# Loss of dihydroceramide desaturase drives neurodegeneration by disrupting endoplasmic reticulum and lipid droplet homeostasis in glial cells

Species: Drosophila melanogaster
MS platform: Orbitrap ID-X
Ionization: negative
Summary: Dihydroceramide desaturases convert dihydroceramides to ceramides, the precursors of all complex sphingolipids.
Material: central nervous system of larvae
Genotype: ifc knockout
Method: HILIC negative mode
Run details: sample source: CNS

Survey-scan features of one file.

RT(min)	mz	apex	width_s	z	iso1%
0.75	162.982	5.3e3	17	-	-
0.75	162.031	4.3e3	22	-	-
0.75	127.051	3.7e3	19	-	-
0.77	325.166	2.5e4	9	-	-
0.77	699.477	1.8e4	9	-	-
0.77	75.009	9.1e3	19	-	-
0.77	102.056	6.5e3	18	-	-
0.80	745.502	2.5e4	7	-	-
0.80	116.934	2.1e4	44	-	-
0.80	85.029	1.7e4	45	-	-
0.80	106.041	1.4e4	34	-	-
0.80	112.004	1.0e4	14	-	-
0.80	74.990	8.8e3	15	-	-
0.80	123.902	8.3e3	19	-	-
0.80	125.035	7.6e3	32	-	-
0.83	178.051	2.4e4	47	-	-
0.83	237.125	2.2e4	15	-	-
0.83	89.024	2.2e4	21	-	-
0.83	118.051	2.1e4	12	-	-
0.83	243.197	2.0e4	8	-	-
0.83	211.134	1.8e4	15	-	-
0.83	257.139	1.6e4	8	-	-
0.83	114.056	1.6e4	12	-	-
0.83	172.063	1.5e4	15	-	-
0.83	85.004	1.4e4	10	-	-
0.83	245.140	1.3e4	8	-	-
0.86	239.202	2.5e4	5	-	-
0.86	119.025	2.5e4	59	-	-
0.86	201.113	2.4e4	25	-	-
0.86	207.139	2.2e4	12	-	-
0.86	112.984	2.1e4	13	-	-
0.86	116.025	2.1e4	33	-	-
0.86	87.009	2.0e4	52	-	-
0.86	121.029	2.0e4	19	-	-
0.86	138.019	2.0e4	10	-	-
0.86	243.124	1.9e4	12	-	-
0.86	143.035	1.8e4	14	-	-
0.86	209.155	1.8e4	8	-	-
0.86	68.013	1.6e4	26	-	-
0.86	114.019	1.5e4	44	-	-
0.86	69.009	1.5e4	12	-	-
0.86	111.020	1.5e4	24	-	-
0.86	116.071	1.4e4	45	-	-
0.86	148.040	1.3e4	17	-	-
0.86	136.051	1.3e4	15	-	-
0.86	215.129	1.3e4	10	-	-
0.86	239.140	1.3e4	12	-	-
0.86	88.040	1.3e4	32	-	-
0.86	118.041	1.1e4	15	-	-
0.89	177.092	2.6e4	5	-	-
0.89	681.361	2.5e4	5	-	-
0.89	113.035	2.4e4	49	-	-
0.89	155.071	2.2e4	5	-	-
0.89	182.009	1.9e4	8	-	-
0.89	96.977	1.5e4	47	-	-
0.89	109.041	1.4e4	12	-	-
0.89	74.024	1.1e4	19	-	-
0.89	82.030	1.1e4	49	-	-
0.89	110.025	1.0e4	15	-	-
0.89	133.041	9.8e3	32	-	-
0.89	95.979	9.8e3	15	-	-
0.89	120.056	9.7e3	36	-	-
0.89	101.024	9.0e3	19	-	-
0.89	259.118	8.6e3	13	-	-
0.89	148.051	7.9e3	17	-	-
0.89	142.051	7.8e3	26	-	-
0.89	238.108	7.7e3	17	-	-
0.91	134.047	2.2e4	26	-	-
0.91	155.108	1.8e4	5	-	-
0.91	93.034	1.7e4	12	-	-
0.91	132.929	1.4e4	38	-	-
0.91	141.020	1.1e4	49	-	-
0.91	135.045	1.1e4	15	-	-
0.94	130.041	9.4e3	36	-	-
0.97	169.087	2.4e4	13	-	-
0.97	115.075	1.4e4	7	-	-
1.00	121.040	1.8e4	12	-	-
1.05	202.079	5.7e3	13	-	-
1.08	101.061	2.2e4	12	-	-
1.08	138.031	2.2e4	13	-	-
1.08	115.040	2.1e4	13	-	-
1.08	116.072	2.0e4	12	-	-
1.08	147.065	1.9e4	10	-	-
1.08	117.019	1.9e4	12	-	-
1.08	73.029	1.6e4	30	-	-
1.08	84.009	1.4e4	12	-	-
1.08	74.991	1.4e4	13	-	-
1.08	102.056	1.2e4	10	-	-
1.11	87.045	1.9e4	15	-	-
1.11	113.035	1.6e4	10	-	-
1.11	169.098	1.5e4	51	-	-
1.11	80.965	1.5e4	15	-	-
1.11	116.035	1.2e4	15	-	-
1.13	116.934	2.0e4	15	-	-
1.13	142.051	1.0e4	8	-	-
1.13	82.030	1.0e4	5	-	-
1.16	98.025	2.4e4	28	-	-
1.16	163.029	2.3e4	5	-	-
1.16	116.072	1.1e4	8	-	-
1.16	205.072	9.6e3	14	-	-
